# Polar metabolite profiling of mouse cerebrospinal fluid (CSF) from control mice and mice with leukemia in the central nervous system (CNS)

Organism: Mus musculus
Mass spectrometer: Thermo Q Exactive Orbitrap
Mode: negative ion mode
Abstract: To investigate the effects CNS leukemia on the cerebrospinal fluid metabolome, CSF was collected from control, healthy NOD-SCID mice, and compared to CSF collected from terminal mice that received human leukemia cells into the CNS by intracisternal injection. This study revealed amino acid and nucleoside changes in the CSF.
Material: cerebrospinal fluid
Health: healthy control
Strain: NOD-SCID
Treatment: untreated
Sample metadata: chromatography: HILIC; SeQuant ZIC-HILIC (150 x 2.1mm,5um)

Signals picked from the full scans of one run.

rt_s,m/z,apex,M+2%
663,352.042,7.9e5,-
663,536.959,7.3e5,-
663,338.073,5.9e5,-
663,365.074,5.7e5,-
663,206.936,5.5e5,-
665,135.039,2.5e6,-
665,261.025,2.4e6,-
665,207.005,2.2e6,-
665,135.048,9.6e5,-
665,105.757,8.4e5,-
665,278.057,6.2e5,-
665,291.053,5.7e5,-
665,194.046,5.4e5,-
665,261.062,4.5e5,-
666,437.019,4.7e6,-
666,306.986,3.9e6,-
666,602.988,2.1e6,-
666,228.997,2.1e6,-
666,89.006,1.2e6,-
666,157.012,1.1e6,-
666,437.006,9.3e5,-
666,306.052,7.4e5,-
666,307.067,5.3e5,-
666,86.001,5.0e5,-
666,713.506,4.8e5,-
666,259.984,4.6e5,-
666,280.056,4.6e5,-
666,649.010,4.4e5,-
668,233.030,4.5e5,-
668,456.993,5.1e6,-
668,127.004,4.8e6,-
668,534.970,2.4e6,-
668,98.967,2.3e6,-
668,281.052,1.5e6,-
668,274.029,1.4e6,-
668,438.023,9.2e5,-
668,422.795,6.6e5,-
668,207.095,5.5e5,-
670,647.007,3.5e6,-
670,135.037,3.0e6,-
670,363.069,1.7e6,-
670,452.983,5.8e5,-
671,197.009,2.5e6,-
671,171.030,1.9e6,-
671,315.036,1.2e6,-
671,295.067,1.1e6,-
671,229.035,1.1e6,-
671,142.051,8.1e5,-
671,208.046,7.8e5,-
671,312.094,5.7e5,-
672,423.062,1.0e6,-
673,104.035,3.3e6,-
673,176.020,3.2e6,-
673,279.036,1.4e6,-
673,255.015,1.2e6,-
673,422.056,8.6e5,-
673,362.084,7.6e5,-
673,153.019,7.6e5,-
673,423.070,6.7e5,-
673,135.048,6.7e5,-
673,423.256,6.6e5,-
673,110.991,5.6e5,-
673,253.036,5.4e5,-
673,437.094,5.2e5,-
673,266.052,4.6e5,-
674,423.000,1.4e6,-
674,423.053,3.9e6,-
674,423.047,3.4e6,-
674,422.985,1.1e6,-
674,271.046,5.6e5,-
674,257.030,4.4e5,-
676,134.987,2.1e6,-
676,207.004,1.2e6,-
676,148.062,1.0e6,-
676,197.976,7.9e5,-
676,422.787,5.8e5,-
676,86.025,5.4e5,-
676,422.976,5.3e5,-
676,154.995,5.1e5,-
676,310.050,5.1e5,-
676,325.021,4.9e5,-
676,193.062,4.6e5,-
676,251.041,4.5e5,-
677,257.982,2.6e6,-
677,602.988,2.3e6,-
677,259.985,8.4e5,-
677,350.976,6.7e5,-
677,426.937,4.5e5,-
678,98.967,2.2e6,-
678,135.038,1.5e6,-
678,265.057,6.3e5,-
678,289.115,6.2e5,-
678,345.047,5.8e5,-
678,156.030,5.4e5,-
678,392.028,5.1e5,-
679,335.073,5.0e6,4
679,423.261,4.5e5,-
681,135.025,4.6e6,-
681,309.047,3.3e6,-
681,305.052,2.0e6,-
681,135.072,1.7e6,-
681,135.037,1.6e6,-
681,543.095,1.0e6,-
681,278.052,7.3e5,-
681,332.063,7.0e5,-
681,153.990,6.3e5,-
681,357.970,5.4e5,-
681,163.113,5.3e5,-
681,435.078,5.3e5,-
681,203.020,4.7e5,-
682,249.025,3.7e6,-
682,261.949,2.6e6,-
682,310.989,6.6e5,-
682,465.034,1.6e6,-
682,291.084,7.9e5,-
682,185.009,7.4e5,-
682,303.084,6.3e5,-
682,338.966,5.9e5,-
682,88.040,5.8e5,-
682,459.000,5.6e5,-
682,172.025,5.5e5,-
682,332.074,5.3e5,-
682,275.052,4.5e5,-
684,336.047,3.3e6,-
684,267.036,2.0e6,-
684,317.015,1.9e6,-
684,350.042,1.4e6,-
684,265.020,5.1e5,-
684,177.041,4.9e5,-
686,184.986,1.1e6,-
686,201.052,8.5e5,-
686,197.995,7.8e5,-
686,483.044,6.4e5,-
686,259.023,6.2e5,-
686,162.041,5.6e5,-
686,160.062,5.1e5,-
686,299.041,5.0e5,-
687,341.073,3.9e6,-
687,221.030,1.4e6,-
687,375.058,9.7e5,-
688,306.986,5.4e6,9
688,351.038,5.1e6,-
688,602.988,2.0e6,-
688,257.982,1.9e6,-
688,381.049,1.0e6,-
689,245.030,1.1e6,-
689,426.937,9.2e5,-
689,135.039,7.7e5,-
689,205.036,7.5e5,-
689,453.033,5.2e5,-
689,220.083,5.0e5,-
689,262.057,4.8e5,-
689,261.966,4.6e5,-
689,192.052,4.4e5,-
690,204.051,1.9e6,-
690,275.041,1.2e6,-
690,197.996,8.6e5,-
690,161.026,7.9e5,-
690,342.076,7.3e5,-
690,357.047,6.8e5,-
690,423.061,6.4e5,-
690,156.001,5.6e5,-
690,74.025,5.5e5,-
692,206.031,1.9e6,-
692,201.004,1.6e6,-
692,134.046,1.5e6,-
692,135.038,1.1e6,-
692,88.040,6.3e5,-
692,76.970,6.1e5,-
692,166.051,4.8e5,-
692,289.068,4.4e5,-
693,403.032,6.6e5,-
693,360.058,6.1e5,-
693,422.039,2.7e6,-
693,291.017,2.1e6,-
693,135.056,1.7e6,-
693,368.977,1.5e6,-
693,292.068,1.2e6,-
693,366.068,1.1e6,-
693,421.043,9.2e5,-
693,239.004,7.5e5,-
693,237.025,7.0e5,-
693,319.012,6.7e5,-
693,290.020,6.1e5,-
693,446.955,5.0e5,-
695,234.062,4.7e6,-
695,263.022,3.7e6,-
695,280.961,1.0e6,-
695,316.012,7.0e5,-
695,245.994,5.1e6,-
695,72.993,2.4e6,-
695,118.994,9.4e5,-
695,262.025,8.6e5,-
695,152.035,7.1e5,-
695,364.021,6.4e5,-
695,358.938,6.0e5,-
695,163.061,5.2e5,-
695,101.005,4.9e5,-
695,119.035,4.7e5,-
695,190.036,4.5e5,-
697,335.073,4.8e6,3
697,149.009,4.8e6,-
697,365.017,2.1e6,-
697,277.001,1.1e6,-
697,197.977,1.1e6,-
697,334.022,9.7e5,-
697,203.001,7.4e5,-
697,219.032,5.9e5,-
697,112.040,4.8e5,-
698,602.988,5.0e5,-
698,121.041,1.3e6,-
698,458.903,8.6e5,-
698,286.920,7.7e5,-
698,130.051,6.5e5,-
698,82.030,6.4e5,-
698,125.995,5.3e5,-
698,142.981,4.5e5,-
699,404.028,2.5e6,-
700,219.015,3.2e6,-
700,127.999,1.7e6,-
700,142.015,6.9e5,-
700,95.980,5.8e5,-
700,235.046,5.1e5,-
700,525.054,4.4e5,-
701,339.057,7.0e5,-
701,336.026,2.0e6,-
701,265.057,9.2e5,-
701,153.990,8.3e5,-
701,264.073,7.2e5,-
701,130.999,5.7e5,-
701,323.062,5.4e5,-
701,300.036,5.4e5,-
701,163.051,5.1e5,-
701,367.052,5.0e5,-
703,273.025,2.0e6,-
703,303.036,3.9e6,-
703,395.028,2.5e6,-
703,100.988,1.9e6,-
703,440.998,8.3e5,-
703,380.053,8.3e5,-
703,353.054,7.3e5,-
703,439.035,6.9e5,-
703,349.078,6.8e5,-
703,394.032,6.4e5,-
703,219.176,5.5e5,-
703,405.048,5.5e5,-
703,182.046,5.4e5,-
703,345.047,5.0e5,-
703,460.901,4.8e5,-
703,495.044,4.6e5,-
703,237.999,4.4e5,-
704,417.053,1.4e6,-
704,312.008,8.7e5,-
705,313.004,4.0e6,4
705,297.026,6.5e5,-
705,306.047,6.0e5,-
705,381.079,6.0e5,-
705,290.052,4.6e5,-
705,214.017,4.5e5,-
705,408.048,4.3e5,-
706,379.089,1.0e6,-
706,381.049,2.8e6,-
706,397.044,2.7e6,-
706,267.036,2.7e6,-
706,263.041,2.0e6,-
706,424.055,1.7e6,-
706,179.020,1.5e6,-
706,337.041,1.2e6,-
706,343.031,1.1e6,-
706,485.059,5.8e5,-
706,365.055,5.6e5,-
706,354.068,4.6e5,-
707,441.051,1.5e6,-
708,187.025,3.7e6,-
708,362.085,1.9e6,-
708,406.044,1.9e6,-
708,443.014,1.9e6,-
708,409.044,1.5e6,-
708,377.014,1.4e6,-
708,497.059,1.3e6,-
708,383.064,8.4e5,-
708,367.033,6.5e5,-
708,481.065,6.4e5,-
708,165.031,5.3e5,-
708,396.047,5.0e5,-
708,234.030,4.9e5,-
708,301.057,4.8e5,-
709,403.053,1.3e6,-
709,336.058,2.9e6,-
709,235.027,1.5e6,-
709,89.010,6.5e5,-
709,307.029,5.9e5,-
711,605.004,2.0e6,-
711,562.949,7.3e5,-
711,321.985,5.0e6,-
711,138.020,5.0e6,-
711,362.993,4.6e6,-
711,175.025,4.4e6,-
711,110.970,4.0e6,-
711,260.993,3.8e6,-
711,122.991,3.8e6,-
711,275.013,3.6e6,18
711,277.996,3.5e6,-
711,200.965,2.3e6,-
711,510.957,2.1e6,-
711,321.009,1.9e6,-
711,164.057,1.6e6,-
711,602.989,1.6e6,-
711,228.013,1.2e6,-
711,289.029,1.1e6,-
711,193.008,9.9e5,-
711,203.001,9.6e5,-
711,229.959,9.0e5,-
711,333.019,8.8e5,-
711,269.040,8.7e5,-
711,135.986,8.4e5,-
711,278.983,7.6e5,-
711,202.942,7.0e5,-
711,190.036,6.8e5,-
711,439.035,6.3e5,-
711,291.084,6.2e5,-
711,185.004,5.0e5,-
711,276.073,5.0e5,-
711,222.041,4.4e5,-
712,261.006,1.4e6,-
713,304.000,3.2e6,-
713,290.948,2.9e6,-
713,418.960,2.2e6,-
713,166.975,2.1e6,-
713,340.982,1.9e6,-
713,158.010,8.8e5,-
713,361.023,8.5e5,-
713,410.991,7.6e5,-
713,244.015,7.1e5,-
713,173.026,4.8e5,-
713,292.946,4.5e5,-
714,364.053,1.7e6,-
714,222.944,1.6e6,-
714,263.022,4.8e6,-
714,221.939,3.2e6,-
714,128.968,2.8e6,-
714,245.011,2.5e6,-
714,300.914,2.3e6,-
714,277.001,1.6e6,-
714,262.025,1.3e6,-
714,200.953,1.2e6,-
714,323.007,8.8e5,-
714,422.027,6.9e5,-
714,161.046,6.6e5,-
714,114.020,5.5e5,-
714,144.946,5.4e5,-
714,320.956,4.8e5,-
714,184.025,4.6e5,-
714,306.926,4.4e5,-
714,215.056,4.4e5,-
716,204.980,5.2e6,-
716,132.995,4.1e6,-
716,90.992,3.1e6,-
716,278.016,2.5e6,-
716,226.932,1.9e6,-
716,205.036,1.1e6,-
716,203.984,1.0e6,-
716,296.026,1.0e6,-
716,149.954,8.0e5,-
716,114.984,6.1e5,-
716,150.952,5.2e5,-
716,125.036,5.0e5,-
717,299.916,3.2e6,-
717,376.895,1.5e6,-
717,154.947,1.3e6,-
717,304.012,1.0e6,-
717,301.020,1.0e6,-
717,161.026,8.0e5,-
717,135.035,6.6e5,-
717,286.001,6.3e5,-
717,220.951,5.1e5,-
717,305.063,5.1e5,-
719,364.991,4.9e6,-
719,426.938,4.1e6,-
719,362.994,3.5e6,-
719,259.985,3.3e6,-
719,350.976,2.5e6,-
719,232.015,2.3e6,-
719,275.013,2.1e6,-
719,510.957,1.9e6,-
719,88.991,1.7e6,-
719,276.988,1.4e6,-
719,338.967,1.1e6,-
719,242.031,1.1e6,-
719,197.978,9.9e5,-
719,289.001,9.0e5,-
719,88.965,8.2e5,-
719,260.993,8.0e5,-
719,602.988,6.6e5,-
719,153.990,5.6e5,-
719,334.023,5.6e5,-
719,509.961,4.4e5,-
719,433.063,4.4e5,-
719,266.982,4.4e5,-
720,285.025,7.2e5,-
